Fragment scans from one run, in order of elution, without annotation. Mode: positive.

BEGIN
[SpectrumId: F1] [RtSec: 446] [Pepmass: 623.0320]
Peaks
[623.0321]=999
[540.0035]=754
[477.9844]=287
[558.0156]=220
[475.9901]=149
[393.9637]=143
[455.9814]=136
[415.9657]=102
[413.9696]=94
[541.0065]=85
[331.9420]=83
[351.9494]=60
[289.9313]=45
[457.9780]=35
END

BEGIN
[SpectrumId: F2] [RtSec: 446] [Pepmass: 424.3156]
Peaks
[424.3154]=999
[360.3140]=149
[136.0467]=60
[150.0630]=47
[220.1486]=40
[361.3170]=35
[409.2918]=30
[178.0982]=27
[206.1318]=27
[248.1808]=16
[346.2977]=13
[137.0528]=11
[153.0293]=10
[290.2314]=9
END

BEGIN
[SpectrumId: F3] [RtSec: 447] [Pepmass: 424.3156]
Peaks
[424.3155]=999
[360.3142]=131
[136.0465]=71
[150.0637]=62
[361.3200]=33
[220.1498]=32
[409.2912]=30
[178.0985]=27
[422.3008]=24
[206.1324]=21
[109.0187]=18
[248.1810]=15
[346.3000]=11
[276.2159]=11
END

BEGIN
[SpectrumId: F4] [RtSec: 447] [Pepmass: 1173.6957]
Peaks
[1173.6952]=999
[697.4100]=869
[698.4130]=408
[857.4872]=405
[499.3576]=280
[858.4894]=211
[699.4167]=115
[500.3603]=74
[859.4979]=70
[367.1790]=56
[353.1978]=52
END

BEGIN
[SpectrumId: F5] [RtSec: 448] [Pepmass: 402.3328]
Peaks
[338.3318]=999
[339.3354]=223
[108.0177]=123
END

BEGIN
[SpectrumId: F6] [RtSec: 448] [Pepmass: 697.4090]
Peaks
[697.4093]=999
[367.1792]=843
[353.1990]=715
[368.1831]=197
[354.2030]=160
END

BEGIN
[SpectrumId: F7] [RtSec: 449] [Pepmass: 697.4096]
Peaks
[697.4089]=999
[367.1794]=917
[353.1991]=724
[368.1827]=195
[354.2033]=178
END

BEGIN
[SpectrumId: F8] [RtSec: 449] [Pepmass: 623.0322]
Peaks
[623.0319]=999
[540.0034]=737
[477.9847]=293
[558.0154]=242
[393.9630]=157
[455.9831]=155
[475.9891]=148
[415.9653]=109
[413.9693]=104
[541.0073]=79
[331.9421]=79
[351.9503]=56
[457.9760]=43
[289.9287]=40
END

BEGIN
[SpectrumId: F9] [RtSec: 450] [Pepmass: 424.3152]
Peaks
[424.3138]=999
[360.3167]=161
[150.0657]=55
[409.2938]=43
[185.1109]=39
[136.0467]=34
[187.1333]=30
[361.3287]=29
[188.9967]=27
[367.1737]=26
[422.2616]=26
[109.0717]=26
[169.0483]=24
[153.0326]=24
END

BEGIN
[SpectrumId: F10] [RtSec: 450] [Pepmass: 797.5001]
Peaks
[467.2723]=999
[797.4994]=597
[468.2763]=292
[353.1985]=149
[795.4790]=118
[465.2552]=68
[469.2813]=67
END

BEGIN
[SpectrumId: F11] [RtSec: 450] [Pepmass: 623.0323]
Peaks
[623.0314]=999
[540.0035]=813
[477.9851]=277
[558.0143]=265
[393.9627]=177
[455.9818]=156
[475.9876]=149
[413.9698]=103
[415.9661]=95
[541.0066]=86
[331.9425]=83
[351.9506]=61
[289.9296]=47
[457.9777]=44
END

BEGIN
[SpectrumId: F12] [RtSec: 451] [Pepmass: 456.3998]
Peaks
[456.4000]=999
[84.9949]=795
[397.3247]=225
[144.0761]=179
[85.9976]=83
[184.0502]=62
[109.0709]=56
[295.2864]=52
[145.0783]=37
[81.0369]=36
[85.0670]=34
[313.2958]=33
[454.3455]=32
END

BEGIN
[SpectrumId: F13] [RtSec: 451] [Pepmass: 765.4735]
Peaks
[765.4732]=999
[449.2611]=292
[450.2643]=123
[339.1826]=72
[340.1853]=42
[763.4559]=35
[763.5239]=34
[607.4326]=32
[451.2733]=30
[333.2314]=23
[239.1626]=22
[159.0940]=16
[447.2446]=15
[257.1730]=14
END

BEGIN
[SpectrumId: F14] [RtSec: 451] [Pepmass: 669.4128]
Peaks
[669.4127]=999
[354.2062]=866
[353.1979]=382
[339.1824]=225
[355.2100]=212
[338.1748]=126
[667.3959]=73
[219.0782]=59
[189.0713]=43
[340.1871]=40
END

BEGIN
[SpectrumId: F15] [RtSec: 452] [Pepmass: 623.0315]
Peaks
[623.0317]=999
[540.0040]=803
[477.9849]=355
[558.0145]=271
[475.9906]=175
[393.9626]=173
[455.9825]=171
[415.9646]=128
[413.9704]=117
[331.9433]=97
[541.0056]=90
[351.9501]=78
[289.9297]=62
[457.9769]=58
END

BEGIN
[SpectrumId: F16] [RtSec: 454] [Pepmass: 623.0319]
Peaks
[623.0318]=999
[540.0036]=785
[477.9850]=331
[558.0148]=271
[393.9631]=174
[455.9823]=159
[475.9896]=150
[413.9703]=116
[541.0056]=98
[415.9644]=96
[331.9436]=84
[351.9506]=72
[457.9789]=65
[289.9296]=49
END

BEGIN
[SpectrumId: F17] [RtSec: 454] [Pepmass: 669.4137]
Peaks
[669.4135]=999
[353.1993]=763
[339.1832]=317
[354.2027]=205
[340.1867]=88
[651.3994]=56
[355.2091]=47
[667.4023]=44
[351.1827]=44
[352.1938]=33
[355.1782]=32
END

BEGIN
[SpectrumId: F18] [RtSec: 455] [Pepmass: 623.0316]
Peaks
[623.0321]=999
[540.0042]=815
[477.9851]=320
[558.0157]=268
[393.9633]=164
[475.9902]=155
[455.9813]=143
[413.9700]=111
[415.9647]=101
[331.9429]=87
[541.0057]=74
[289.9312]=64
[351.9499]=57
[478.9854]=39
END

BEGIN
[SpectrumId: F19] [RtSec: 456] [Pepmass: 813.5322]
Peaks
[813.5312]=999
[527.2955]=621
[528.2991]=244
[810.4891]=66
[811.5026]=56
[467.2741]=56
[529.3066]=36
[184.0531]=35
END

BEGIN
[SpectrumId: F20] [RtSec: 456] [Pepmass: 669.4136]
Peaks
[353.1994]=999
[669.4139]=597
[339.1828]=361
[354.2030]=237
[340.1868]=92
END

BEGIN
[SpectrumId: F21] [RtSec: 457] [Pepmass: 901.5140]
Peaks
[901.5139]=999
[899.5329]=54
[841.4948]=49
[842.4937]=28
[569.3054]=25
[839.5081]=23
[509.2798]=17
[843.5045]=14
[840.5123]=14
[391.2357]=8
[570.3099]=8
[813.5181]=7
[781.4670]=7
[651.3007]=6
END

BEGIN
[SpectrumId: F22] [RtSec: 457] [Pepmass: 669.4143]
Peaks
[669.4141]=999
[353.1989]=999
[339.1828]=371
[354.2026]=281
[340.1870]=82
END

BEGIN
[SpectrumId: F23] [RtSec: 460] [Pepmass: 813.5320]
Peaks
[813.5316]=999
[527.2952]=588
[528.2989]=203
[529.3016]=42
[467.2720]=40
END

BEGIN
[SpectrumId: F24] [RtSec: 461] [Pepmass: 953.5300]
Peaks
[953.5310]=999
[651.3011]=101
[705.3460]=28
[652.2938]=25
[951.5641]=21
[813.5280]=21
[814.5339]=19
[791.4775]=15
[815.5337]=12
[527.3030]=10
[405.1329]=10
[625.4189]=10
[706.3630]=9
[653.3101]=9
END

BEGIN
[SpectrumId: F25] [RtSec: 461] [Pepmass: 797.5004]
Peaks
[797.5010]=999
[467.2713]=444
[465.2574]=240
[795.4812]=236
[468.2767]=172
[353.1973]=109
[466.2592]=72
[485.3570]=63
[469.2905]=58
[184.0523]=49
[449.2603]=42
[633.4539]=37
[333.2359]=35
[634.4628]=29
END

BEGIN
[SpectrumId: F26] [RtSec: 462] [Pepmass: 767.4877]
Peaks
[767.4890]=999
[339.1825]=205
[451.2766]=122
[765.4700]=64
[452.2800]=48
[449.2623]=43
[340.1856]=40
[637.3365]=19
[723.5054]=13
[341.1870]=12
[369.1965]=10
[305.1981]=10
[749.4660]=10
[483.2650]=9
END

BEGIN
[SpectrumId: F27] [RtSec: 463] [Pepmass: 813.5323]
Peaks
[527.2950]=999
[813.5327]=963
[528.2999]=426
[509.2866]=75
[529.3047]=75
[467.2721]=60
END

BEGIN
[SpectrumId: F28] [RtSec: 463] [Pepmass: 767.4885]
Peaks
[767.4899]=999
[339.1819]=233
[451.2757]=168
[765.4722]=158
[449.2596]=72
[340.1895]=61
[452.2798]=50
[637.3376]=35
[450.2627]=22
[181.1349]=21
[570.4878]=19
[171.0967]=18
[428.3740]=17
[697.4031]=17
END

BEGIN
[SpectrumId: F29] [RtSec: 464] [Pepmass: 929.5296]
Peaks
[929.5297]=999
[653.3162]=54
[679.3265]=43
[654.3248]=27
[767.4752]=19
[680.3319]=13
[768.4731]=9
[681.3378]=9
[334.2378]=6
[347.0882]=6
[405.1306]=5
END

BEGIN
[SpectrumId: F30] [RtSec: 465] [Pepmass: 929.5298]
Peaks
[929.5289]=999
[653.3150]=85
[679.3352]=56
[654.3204]=26
[680.3340]=21
[767.4733]=17
[491.2655]=9
[901.5251]=9
[405.1236]=7
[333.2328]=7
[517.2757]=6
[566.5687]=6
[768.4731]=6
[681.3394]=6
END

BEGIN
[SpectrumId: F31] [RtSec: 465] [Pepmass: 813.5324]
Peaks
[527.2950]=999
[813.5312]=806
[528.2988]=353
[509.2833]=83
[529.3036]=70
[467.2733]=43
END

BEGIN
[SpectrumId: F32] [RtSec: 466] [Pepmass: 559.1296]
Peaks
[559.1293]=999
[357.0562]=27
[556.3528]=17
[223.0458]=14
[225.0384]=14
[356.0610]=12
[281.0374]=12
[299.0499]=10
[227.0235]=10
[301.0496]=10
[355.0598]=10
[300.0505]=9
[286.9941]=8
[283.0327]=8
END

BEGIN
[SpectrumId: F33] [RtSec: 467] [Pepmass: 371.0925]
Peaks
[284.9959]=999
[266.9839]=550
[299.0483]=365
[268.9643]=285
[73.0109]=227
[285.9966]=201
[281.0369]=194
[286.9955]=187
[149.0197]=135
[167.0319]=129
[283.0161]=129
[267.9836]=117
[250.9518]=89
[303.0106]=84
END

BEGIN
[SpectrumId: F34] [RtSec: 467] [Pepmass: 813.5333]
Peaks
[527.2952]=999
[813.5319]=835
[528.3001]=347
[509.2848]=82
[529.3019]=62
[467.2716]=59
END

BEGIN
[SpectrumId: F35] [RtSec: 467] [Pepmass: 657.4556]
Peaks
[657.4568]=999
[655.4050]=166
[339.1835]=46
[355.1783]=26
[341.1977]=26
[357.1953]=22
[340.1826]=21
[353.2014]=21
[654.5203]=20
[215.1254]=18
[213.1072]=17
[654.4265]=17
[133.0750]=16
[325.1996]=16
END

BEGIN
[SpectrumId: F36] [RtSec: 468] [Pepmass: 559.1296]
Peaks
[559.1290]=999
[556.3491]=254
[557.3583]=107
[355.0565]=26
[105.0389]=24
[300.0475]=22
[419.2689]=22
[225.0459]=21
[371.1710]=20
[286.9952]=19
[187.0899]=18
[375.1761]=18
[145.0792]=17
[161.1077]=17
END

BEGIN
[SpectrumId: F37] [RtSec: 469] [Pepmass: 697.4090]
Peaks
[697.4100]=999
[367.1783]=269
[333.1973]=196
[353.1989]=106
[695.3884]=83
[639.3943]=57
[354.1992]=45
[334.1962]=44
[368.1814]=43
[370.1969]=36
[203.0879]=35
[355.1804]=34
[413.2461]=34
[410.2258]=30
END

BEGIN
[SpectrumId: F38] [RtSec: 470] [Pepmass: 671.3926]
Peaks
[671.3948]=999
[339.1827]=486
[355.1781]=272
[669.4150]=155
[340.1875]=113
[353.1990]=83
[356.1837]=61
[668.4198]=50
[354.2032]=40
[341.1977]=37
[325.1284]=25
END

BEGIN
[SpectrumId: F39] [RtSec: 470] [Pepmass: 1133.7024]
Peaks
[1131.6833]=999
[487.2437]=321
[1133.6895]=303
[815.4802]=177
[217.1767]=129
[763.4246]=118
[745.4106]=113
[488.2482]=111
[816.4805]=105
[135.0907]=98
[259.1542]=85
[1019.6445]=84
[489.2555]=83
[717.4519]=80
END

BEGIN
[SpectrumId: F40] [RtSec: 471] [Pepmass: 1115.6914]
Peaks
[1113.6693]=999
[763.4229]=634
[1019.6447]=352
[745.4108]=350
[764.4266]=348
[1115.6760]=319
[297.1740]=298
[269.2112]=287
[315.1827]=272
[797.4653]=270
[717.4541]=251
[463.2453]=239
[746.4138]=220
[1002.6420]=219
END

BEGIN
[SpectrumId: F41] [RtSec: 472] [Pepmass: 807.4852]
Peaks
[747.4625]=999
[748.4658]=547
[339.1824]=237
[807.4832]=219
[749.4714]=172
[431.2489]=135
[527.2971]=66
[432.2570]=54
[340.1846]=44
END

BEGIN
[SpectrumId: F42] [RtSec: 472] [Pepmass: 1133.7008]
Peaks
[1131.6851]=999
[815.4763]=389
[1133.6929]=319
[816.4794]=160
[487.2427]=143
[488.2561]=97
[135.0892]=67
[259.1534]=62
[297.1686]=60
[269.2121]=55
[489.2522]=55
[1020.6518]=55
[763.4253]=52
[817.4850]=51
END

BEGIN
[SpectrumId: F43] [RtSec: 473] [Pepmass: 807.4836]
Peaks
[747.4626]=999
[748.4662]=590
[339.1826]=179
[749.4664]=158
[807.4852]=156
[431.2492]=144
[340.1874]=77
[528.3026]=66
[432.2575]=51
END

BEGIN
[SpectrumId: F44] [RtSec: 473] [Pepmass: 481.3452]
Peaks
[481.3455]=999
[270.2275]=254
[184.0488]=46
[271.2363]=43
[326.2573]=37
[149.0692]=28
[479.2533]=25
[463.3312]=25
[464.3656]=25
[407.3114]=23
[479.2266]=22
[184.8651]=19
[145.0737]=19
[339.1838]=19
END

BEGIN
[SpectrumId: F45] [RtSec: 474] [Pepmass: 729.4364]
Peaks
[729.4358]=999
[399.2072]=647
[353.1992]=226
[400.2105]=155
[339.1819]=60
[354.2013]=35
[669.4113]=28
END

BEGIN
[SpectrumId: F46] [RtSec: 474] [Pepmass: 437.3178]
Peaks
[437.3163]=999
[369.3166]=41
[184.8689]=31
[271.1554]=30
[124.0129]=26
[147.0929]=26
[388.1432]=26
[105.0370]=25
[360.1565]=25
END

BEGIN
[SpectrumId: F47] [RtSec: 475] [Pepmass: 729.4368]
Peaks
[729.4362]=999
[399.2067]=858
[353.1992]=295
[400.2106]=198
[175.0542]=69
[354.2045]=52
[339.1826]=51
[184.0525]=36
END

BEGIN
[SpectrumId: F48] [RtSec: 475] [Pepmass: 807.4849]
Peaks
[747.4617]=999
[748.4659]=527
[807.4813]=217
[749.4688]=140
[339.1827]=135
[431.2502]=91
[432.2507]=58
END

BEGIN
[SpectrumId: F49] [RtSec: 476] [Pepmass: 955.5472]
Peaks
[955.5458]=999
[679.3354]=87
[680.3364]=33
[793.4858]=7
[794.4894]=7
[681.3387]=7
[333.2286]=6
END

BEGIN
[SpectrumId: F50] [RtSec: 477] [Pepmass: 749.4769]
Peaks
[749.4767]=999
[339.1825]=873
[433.2655]=704
[467.2711]=305
[434.2691]=221
[340.1883]=192
[468.2772]=65
[184.0507]=46
[747.4620]=40
END

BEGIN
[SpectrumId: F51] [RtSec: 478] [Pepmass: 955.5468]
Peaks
[955.5453]=999
[679.3284]=96
[680.3375]=34
[541.3694]=22
[653.3144]=21
[681.3343]=8
[347.0853]=8
[517.2722]=7
[793.4961]=7
[542.3683]=7
END

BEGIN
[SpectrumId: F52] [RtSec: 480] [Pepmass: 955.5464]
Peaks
[955.5466]=999
[653.3161]=78
[541.3705]=25
[705.3453]=22
[654.3201]=21
[706.3550]=15
[793.4898]=14
[679.3361]=14
[542.3747]=12
[491.2619]=8
[347.0848]=8
[794.4941]=6
[680.3325]=6
END

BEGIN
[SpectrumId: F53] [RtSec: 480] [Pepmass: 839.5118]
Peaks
[779.4906]=999
[780.4921]=619
[839.5105]=619
[353.2003]=215
[507.2694]=183
[781.4966]=164
[509.2850]=155
[527.2976]=131
[449.2583]=120
[837.4943]=119
[541.3672]=77
[510.2881]=65
[508.2721]=61
[503.2372]=58
END

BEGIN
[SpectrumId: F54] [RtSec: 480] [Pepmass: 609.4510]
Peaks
[541.3696]=999
[307.2141]=345
[542.3719]=327
[609.4500]=280
[159.0925]=146
[175.1254]=129
[201.1450]=108
[285.2068]=108
[267.1981]=106
[145.0747]=104
[187.1269]=99
[95.0527]=94
[308.2175]=92
[135.0872]=90
END

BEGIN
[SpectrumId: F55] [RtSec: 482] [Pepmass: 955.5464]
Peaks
[955.5458]=999
[541.3678]=211
[542.3694]=104
[653.3150]=56
[437.1854]=53
[440.3116]=38
[201.1452]=37
[359.2493]=34
[331.2163]=29
[161.1109]=25
[625.4288]=25
[307.1407]=25
[654.3159]=24
[679.3309]=24
END

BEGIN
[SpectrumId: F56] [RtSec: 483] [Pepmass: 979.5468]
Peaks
[979.5462]=999
[677.3181]=64
[705.3537]=59
[541.3655]=22
[678.3272]=22
[403.2562]=20
[817.5006]=18
[977.5847]=17
[542.3668]=16
[133.0720]=12
[977.6918]=12
[135.0524]=11
[706.3501]=11
[419.2544]=11
END

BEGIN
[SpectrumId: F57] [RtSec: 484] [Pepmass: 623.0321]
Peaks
[623.0322]=999
[540.0035]=850
[477.9846]=334
[558.0154]=302
[475.9898]=188
[393.9626]=165
[455.9815]=162
[339.1822]=159
[415.9660]=113
[413.9704]=108
[541.0076]=99
[331.9424]=87
[351.9497]=74
[289.9290]=60
END

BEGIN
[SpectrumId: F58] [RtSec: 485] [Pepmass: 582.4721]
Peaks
[582.4710]=999
[84.9946]=296
[267.1442]=291
[157.0256]=133
[257.2305]=72
[165.1035]=58
[239.2203]=57
[268.1486]=53
[123.0871]=43
[183.1156]=40
[147.0921]=38
[137.1040]=37
[95.0537]=34
[109.0705]=32
END

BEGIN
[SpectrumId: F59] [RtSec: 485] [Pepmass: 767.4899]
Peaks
[767.4887]=999
[451.2770]=300
[339.1841]=275
[749.4778]=213
[750.4805]=106
[452.2787]=100
[765.4635]=64
[340.1903]=47
[751.4872]=38
[338.1716]=24
[537.3491]=20
[341.1823]=20
[541.3734]=19
[449.2594]=18
END

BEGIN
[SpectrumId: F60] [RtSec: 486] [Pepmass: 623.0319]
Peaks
[623.0316]=999
[540.0043]=800
[477.9859]=294
[558.0154]=255
[393.9625]=200
[475.9888]=170
[455.9818]=151
[413.9694]=110
[415.9654]=104
[331.9429]=95
[541.0068]=83
[339.1832]=66
[351.9519]=64
[289.9287]=56
END

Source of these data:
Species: Lobophytum sp.
Mass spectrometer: maXis
Study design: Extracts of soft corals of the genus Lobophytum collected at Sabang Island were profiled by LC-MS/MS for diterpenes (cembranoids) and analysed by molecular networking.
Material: soft coral extract
Study: Soft Coral Lobophytum in Sabang Island 2020
